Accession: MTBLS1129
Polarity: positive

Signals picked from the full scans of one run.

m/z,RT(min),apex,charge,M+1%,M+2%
537.192,4.15,2.7e4,-,-,-
614.557,4.15,2.6e4,-,-,-
534.760,4.15,2.6e4,-,-,-
625.712,4.15,2.6e4,-,-,-
537.337,4.15,2.6e4,-,-,-
265.166,4.15,2.3e4,-,-,-
537.758,4.15,2.0e4,-,-,-
627.391,4.16,5.5e4,-,-,-
628.219,4.16,5.3e4,1,62,-
753.464,4.16,5.1e4,-,-,-
752.473,4.16,5.0e4,-,-,-
754.061,4.16,4.8e4,-,-,-
761.276,4.16,4.2e4,-,-,-
549.918,4.16,4.1e4,-,-,-
627.220,4.16,3.9e4,-,-,-
753.273,4.16,3.8e4,-,-,-
937.570,4.16,3.8e4,2,62,-
543.483,4.16,3.6e4,-,-,-
628.053,4.16,3.5e4,3,101,-
543.626,4.16,3.4e4,-,-,-
936.073,4.16,3.3e4,1,80,71
639.723,4.16,2.8e4,-,-,-
543.770,4.16,2.8e4,-,-,-
544.337,4.16,2.7e4,-,-,-
626.384,4.16,2.6e4,3,156,-
548.921,4.16,2.4e4,-,-,-
542.776,4.16,2.3e4,-,-,-
749.466,4.16,2.3e4,-,-,-
626.550,4.16,2.3e4,-,-,-
541.049,4.16,2.2e4,-,-,-
763.070,4.16,2.2e4,-,-,-
538.613,4.16,2.1e4,-,-,-
542.921,4.16,2.1e4,-,-,-
538.330,4.16,2.1e4,-,-,-
758.474,4.16,2.1e4,-,-,-
541.191,4.16,2.0e4,-,-,-
763.863,4.16,1.8e4,-,-,-
544.759,4.16,1.8e4,-,-,-
634.896,4.16,5.4e4,2,71,-
642.234,4.16,5.2e4,-,-,-
549.773,4.16,5.1e4,-,-,-
762.272,4.16,4.5e4,1,49,-
642.077,4.16,4.5e4,-,-,-
635.724,4.16,4.4e4,1,53,-
639.559,4.16,4.3e4,-,-,-
948.575,4.16,4.2e4,2,65,-
762.869,4.16,4.0e4,-,-,-
632.713,4.16,3.6e4,-,-,-
762.082,4.16,3.3e4,-,-,-
550.626,4.16,3.2e4,-,-,-
550.481,4.16,3.2e4,-,-,-
549.630,4.16,3.0e4,-,-,-
550.768,4.16,3.0e4,-,-,-
947.084,4.16,2.9e4,1,79,95
550.058,4.16,2.9e4,-,-,-
633.720,4.16,2.8e4,2,96,-
642.400,4.16,2.7e4,2,102,-
635.219,4.16,2.6e4,3,124,-
641.224,4.16,2.6e4,2,101,-
629.053,4.16,2.5e4,-,-,-
547.483,4.16,2.4e4,-,-,-
543.341,4.16,2.1e4,-,-,-
656.233,4.16,2.1e4,-,-,-
758.268,4.16,2.0e4,-,-,-
553.067,4.16,2.0e4,-,-,-
546.922,4.16,1.5e4,-,-,-
556.062,4.17,5.3e4,-,-,-
780.281,4.17,5.3e4,-,-,-
958.343,4.17,5.1e4,2,83,-
556.207,4.17,5.0e4,-,-,-
770.684,4.17,4.8e4,-,-,-
561.788,4.17,4.6e4,-,-,-
649.580,4.17,4.1e4,-,-,-
645.407,4.17,4.0e4,-,-,-
650.233,4.17,3.9e4,-,-,-
556.774,4.17,3.8e4,-,-,-
562.638,4.17,3.8e4,-,-,-
771.077,4.17,3.7e4,-,-,-
649.406,4.17,3.6e4,3,113,-
556.920,4.17,3.6e4,-,-,-
771.673,4.17,3.6e4,-,-,-
959.583,4.17,3.4e4,2,69,-
556.348,4.17,3.3e4,-,-,-
553.629,4.17,2.9e4,-,-,-
555.498,4.17,2.9e4,-,-,-
549.069,4.17,2.8e4,-,-,-
648.725,4.17,2.7e4,2,114,-
770.884,4.17,2.7e4,-,-,-
643.227,4.17,2.6e4,2,108,-
557.623,4.17,2.0e4,-,-,-
555.782,4.17,2.0e4,-,-,-
562.353,4.17,5.5e4,-,-,-
568.932,4.17,5.5e4,-,-,-
787.891,4.17,5.3e4,-,-,-
780.082,4.17,4.9e4,-,-,-
969.600,4.17,4.8e4,-,-,-
656.909,4.17,4.5e4,-,-,-
779.488,4.17,4.5e4,-,-,-
969.349,4.17,4.3e4,2,90,-
561.644,4.17,4.2e4,-,-,-
563.063,4.17,3.9e4,-,-,-
563.207,4.17,3.7e4,-,-,-
555.924,4.17,3.6e4,-,-,-
569.635,4.17,3.5e4,-,-,-
780.478,4.17,3.4e4,-,-,-
561.932,4.17,3.3e4,-,-,-
562.208,4.17,3.3e4,-,-,-
559.919,4.17,3.2e4,-,-,-
779.881,4.17,3.1e4,-,-,-
657.086,4.17,3.1e4,-,-,-
562.916,4.17,3.1e4,-,-,-
642.723,4.17,3.0e4,3,107,-
789.286,4.17,3.0e4,-,-,-
770.082,4.17,3.0e4,-,-,-
970.591,4.17,3.0e4,2,80,-
654.729,4.17,2.9e4,-,-,-
553.772,4.17,2.9e4,-,-,-
569.069,4.17,2.9e4,-,-,-
562.780,4.17,2.8e4,-,-,-
555.356,4.17,2.7e4,-,-,-
958.087,4.17,2.5e4,-,-,-
559.774,4.17,2.5e4,-,-,-
560.064,4.17,2.5e4,-,-,-
563.771,4.17,2.5e4,-,-,-
779.689,4.17,2.5e4,-,-,-
562.081,4.17,2.4e4,-,-,-
781.074,4.17,2.3e4,-,-,-
969.098,4.17,2.2e4,1,86,106
781.274,4.17,2.2e4,-,-,-
552.925,4.17,2.2e4,-,-,-
650.402,4.17,2.2e4,-,-,-
563.626,4.17,2.1e4,-,-,-
567.935,4.18,5.3e4,-,-,-
562.497,4.18,5.1e4,-,-,-
668.077,4.18,4.9e4,3,63,-
660.086,4.18,4.8e4,-,-,-
574.793,4.18,4.8e4,-,-,-
575.639,4.18,4.7e4,-,-,-
568.083,4.18,4.6e4,-,-,-
659.417,4.18,4.6e4,-,-,-
789.084,4.18,4.4e4,-,-,-
797.893,4.18,4.3e4,-,-,-
788.293,4.18,4.0e4,-,-,-
568.502,4.18,4.0e4,-,-,-
980.358,4.18,3.9e4,2,81,-
656.741,4.18,3.8e4,-,-,-
664.247,4.18,3.5e4,-,-,-
569.498,4.18,3.3e4,-,-,-
574.510,4.18,3.3e4,-,-,-
788.687,4.18,2.9e4,-,-,-
569.210,4.18,2.8e4,-,-,-
567.791,4.18,2.8e4,-,-,-
566.209,4.18,2.8e4,-,-,-
778.889,4.18,2.8e4,-,-,-
981.597,4.18,2.7e4,2,76,-
566.349,4.18,2.7e4,-,-,-
572.784,4.18,2.7e4,-,-,-
569.781,4.18,2.5e4,-,-,-
657.570,4.18,2.5e4,-,-,-
565.790,4.18,2.5e4,-,-,-
787.691,4.18,2.4e4,-,-,-
980.104,4.18,2.3e4,2,189,-
789.879,4.18,2.0e4,-,-,-
572.354,4.18,2.0e4,-,-,-
788.492,4.18,1.9e4,-,-,-
991.113,4.18,1.9e4,1,95,-
662.235,4.18,1.9e4,-,-,-
563.916,4.18,1.8e4,-,-,-
566.065,4.18,1.8e4,-,-,-
796.901,4.18,4.9e4,-,-,-
580.657,4.18,4.7e4,-,-,-
796.697,4.18,4.7e4,-,-,-
667.582,4.18,4.6e4,3,168,-
575.784,4.18,4.5e4,-,-,-
805.704,4.18,4.4e4,-,-,-
575.216,4.18,4.4e4,-,-,-
581.506,4.18,4.1e4,-,-,-
580.513,4.18,4.0e4,-,-,-
991.613,4.18,4.0e4,-,-,-
666.754,4.18,4.0e4,-,-,-
806.697,4.18,3.8e4,-,-,-
797.690,4.18,3.8e4,-,-,-
574.225,4.18,3.8e4,-,-,-
991.363,4.18,3.8e4,2,76,-
582.073,4.18,3.8e4,-,-,-
574.365,4.18,3.8e4,-,-,-
797.493,4.18,3.2e4,-,-,-
571.935,4.18,3.2e4,-,-,-
578.784,4.18,3.2e4,-,-,-
575.500,4.18,3.0e4,-,-,-
674.096,4.18,2.9e4,-,-,-
568.229,4.18,2.9e4,-,-,-
572.493,4.18,2.9e4,-,-,-
571.789,4.18,2.8e4,-,-,-
578.932,4.18,2.8e4,-,-,-
667.418,4.18,2.8e4,-,-,-
992.601,4.18,2.7e4,-,-,-
806.898,4.18,2.5e4,-,-,-
671.594,4.18,2.5e4,-,-,-
572.639,4.18,2.5e4,-,-,-
806.297,4.18,2.4e4,-,-,-
664.738,4.18,2.3e4,2,89,-
575.358,4.18,2.3e4,-,-,-
796.497,4.18,2.3e4,-,-,-
584.510,4.18,2.2e4,-,-,-
678.752,4.18,2.2e4,-,-,-
582.637,4.18,2.1e4,-,-,-
798.886,4.18,2.0e4,-,-,-
663.237,4.18,2.0e4,-,-,-
805.299,4.18,1.7e4,-,-,-
798.290,4.18,1.4e4,-,-,-
681.598,4.19,5.5e4,3,67,-
581.219,4.19,5.5e4,1,43,-
682.424,4.19,5.0e4,3,85,-
661.236,4.19,4.8e4,3,68,-
586.945,4.19,4.7e4,-,-,-
587.797,4.19,4.4e4,-,-,-
581.929,4.19,4.2e4,-,-,-
805.503,4.19,4.2e4,-,-,-
586.802,4.19,4.0e4,-,-,-
806.496,4.19,3.8e4,-,-,-
814.509,4.19,3.7e4,-,-,-
580.802,4.19,3.7e4,-,-,-
587.093,4.19,3.7e4,-,-,-
674.759,4.19,3.6e4,-,-,-
797.097,4.19,3.5e4,1,76,-
805.905,4.19,3.5e4,-,-,-
588.218,4.19,3.4e4,-,-,-
581.790,4.19,3.4e4,-,-,-
814.309,4.19,3.3e4,-,-,-
682.100,4.19,2.9e4,-,-,-
815.502,4.19,2.8e4,-,-,-
581.652,4.19,2.8e4,-,-,-
587.941,4.19,2.7e4,-,-,-
588.077,4.19,2.6e4,-,-,-
580.943,4.19,2.5e4,-,-,-
578.086,4.19,2.4e4,-,-,-
678.922,4.19,2.4e4,-,-,-
590.799,4.19,2.4e4,-,-,-
815.702,4.19,2.2e4,-,-,-
675.585,4.19,2.2e4,3,152,-
671.753,4.19,2.1e4,-,-,-
590.947,4.19,2.1e4,-,-,-
672.245,4.19,2.1e4,-,-,-
686.260,4.19,2.1e4,-,-,-
681.428,4.19,2.0e4,-,-,-
590.656,4.19,2.0e4,-,-,-
594.229,4.19,1.9e4,-,-,-
586.658,4.19,1.9e4,-,-,-
679.748,4.19,1.8e4,-,-,-
688.768,4.19,1.8e4,-,-,-
806.109,4.19,1.8e4,-,-,-
585.219,4.19,1.7e4,-,-,-
807.488,4.19,1.5e4,-,-,-
593.943,4.19,5.4e4,1,33,-
587.511,4.19,5.1e4,-,-,-
689.104,4.19,4.6e4,-,-,-
689.760,4.19,4.5e4,3,67,-
688.934,4.19,4.0e4,3,97,-
593.095,4.19,3.9e4,-,-,-
697.097,4.19,3.5e4,3,73,-
581.080,4.19,3.5e4,-,-,-
594.653,4.19,3.4e4,-,-,-
588.363,4.19,3.3e4,-,-,-
593.658,4.19,3.3e4,-,-,-
600.373,4.19,3.2e4,-,-,-
587.369,4.19,3.2e4,-,-,-
823.314,4.19,3.0e4,-,-,-
823.113,4.19,3.0e4,-,-,-
594.510,4.19,2.9e4,-,-,-
814.708,4.19,2.6e4,-,-,-
824.306,4.19,2.5e4,-,-,-
824.106,4.19,2.4e4,-,-,-
600.517,4.19,2.2e4,-,-,-
823.514,4.19,2.1e4,-,-,-
597.799,4.19,2.1e4,-,-,-
832.319,4.19,2.1e4,-,-,-
697.927,4.19,2.0e4,3,84,-
587.232,4.19,1.9e4,-,-,-
585.074,4.19,1.9e4,-,-,-
592.949,4.19,1.9e4,-,-,-
823.908,4.19,1.8e4,-,-,-
591.509,4.19,1.8e4,-,-,-
593.520,4.19,1.8e4,-,-,-
815.097,4.19,1.7e4,-,-,-
689.434,4.19,1.5e4,-,-,-
822.912,4.19,1.5e4,-,-,-
597.940,4.19,1.5e4,-,-,-
696.112,4.19,1.4e4,-,-,-
596.800,4.19,1.4e4,-,-,-
600.089,4.20,4.2e4,-,-,-
600.231,4.20,3.9e4,-,-,-
697.266,4.20,3.9e4,2,48,-
594.086,4.20,3.9e4,-,-,-
696.271,4.20,3.8e4,3,82,-
593.234,4.20,3.6e4,-,-,-
696.437,4.20,3.6e4,2,57,-
605.959,4.20,3.5e4,-,-,-
599.525,4.20,3.5e4,-,-,-
600.800,4.20,3.3e4,-,-,-
599.949,4.20,3.1e4,-,-,-
599.670,4.20,3.0e4,-,-,-
599.379,4.20,3.0e4,-,-,-
600.942,4.20,2.9e4,-,-,-
832.118,4.20,2.6e4,-,-,-
600.659,4.20,2.6e4,-,-,-
607.088,4.20,2.4e4,-,-,-
599.810,4.20,2.4e4,-,-,-
831.917,4.20,2.3e4,-,-,-
824.504,4.20,2.1e4,-,-,-
832.910,4.20,2.1e4,-,-,-
601.083,4.20,2.0e4,-,-,-
833.110,4.20,1.9e4,-,-,-
696.774,4.20,1.9e4,-,-,-
597.656,4.20,1.8e4,-,-,-
597.100,4.20,1.7e4,-,-,-
840.722,4.20,1.6e4,-,-,-
591.643,4.20,1.5e4,-,-,-
700.934,4.20,1.4e4,-,-,-
603.375,4.20,1.3e4,-,-,-
841.519,4.20,1.3e4,-,-,-
603.648,4.20,1.3e4,-,-,-
693.429,4.20,1.1e4,-,-,-
612.810,4.20,3.7e4,-,-,-
606.380,4.20,3.7e4,-,-,-
606.521,4.20,3.5e4,-,-,-
605.813,4.20,3.4e4,-,-,-
606.665,4.20,3.3e4,-,-,-
703.776,4.20,3.1e4,3,63,-
605.670,4.20,2.9e4,-,-,-
704.432,4.20,2.6e4,3,96,-
703.611,4.20,2.6e4,3,83,-
606.807,4.20,2.2e4,-,-,-
607.229,4.20,2.2e4,-,-,-
840.923,4.20,2.1e4,-,-,-
606.946,4.20,2.1e4,-,-,-
606.240,4.20,2.1e4,-,-,-
841.124,4.20,2.0e4,-,-,-
849.729,4.20,1.8e4,-,-,-
607.374,4.20,1.8e4,-,-,-
612.244,4.20,1.8e4,-,-,-
849.927,4.20,1.7e4,1,77,-
841.715,4.20,1.7e4,-,-,-
606.105,4.20,1.7e4,-,-,-
841.915,4.20,1.6e4,-,-,-
833.311,4.20,1.6e4,-,-,-
613.094,4.20,1.6e4,-,-,-
601.650,4.20,1.5e4,-,-,-
705.431,4.20,1.5e4,-,-,-
842.117,4.20,1.4e4,-,-,-
607.653,4.20,1.4e4,-,-,-
604.086,4.20,1.3e4,-,-,-
615.959,4.20,1.2e4,-,-,-
832.715,4.20,1.2e4,-,-,-
610.378,4.20,1.1e4,-,-,-
710.776,4.20,1.1e4,-,-,-
612.666,4.21,3.7e4,1,44,-
611.958,4.21,2.7e4,-,-,-
612.109,4.21,2.7e4,-,-,-
619.101,4.21,2.6e4,-,-,-
711.769,4.21,2.5e4,2,48,-
711.117,4.21,2.4e4,2,64,-
619.240,4.21,2.2e4,-,-,-
613.518,4.21,2.1e4,-,-,-
711.941,4.21,2.1e4,-,-,-
619.808,4.21,2.1e4,-,-,-
618.393,4.21,1.9e4,-,-,-
618.814,4.21,1.9e4,-,-,-
625.387,4.21,1.9e4,-,-,-
718.447,4.21,1.9e4,-,-,-
618.251,4.21,1.9e4,-,-,-
613.236,4.21,1.8e4,-,-,-
719.277,4.21,1.8e4,-,-,-
710.948,4.21,1.8e4,3,107,-
624.828,4.21,1.8e4,-,-,-
719.111,4.21,1.7e4,3,83,-
619.665,4.21,1.7e4,-,-,-
718.284,4.21,1.7e4,3,88,-
850.722,4.21,1.6e4,-,-,-
615.811,4.21,1.6e4,-,-,-
726.452,4.21,1.4e4,3,74,-
611.816,4.21,1.4e4,-,-,-
859.526,4.21,1.4e4,-,-,-
858.529,4.21,1.3e4,-,-,-
858.735,4.21,1.2e4,-,-,-
624.972,4.21,1.1e4,-,-,-
867.141,4.21,1.0e4,-,-,-
720.106,4.21,1.0e4,-,-,-
609.957,4.21,9.7e3,-,-,-
625.247,4.21,1.8e4,-,-,-
631.680,4.21,1.7e4,-,-,-
630.972,4.21,1.7e4,-,-,-
618.537,4.21,1.6e4,-,-,-
624.541,4.21,1.6e4,-,-,-
631.823,4.21,1.5e4,-,-,-
625.957,4.21,1.5e4,-,-,-
725.787,4.21,1.5e4,2,81,-
625.111,4.21,1.4e4,-,-,-
618.676,4.21,1.4e4,-,-,-
619.951,4.21,1.4e4,-,-,-
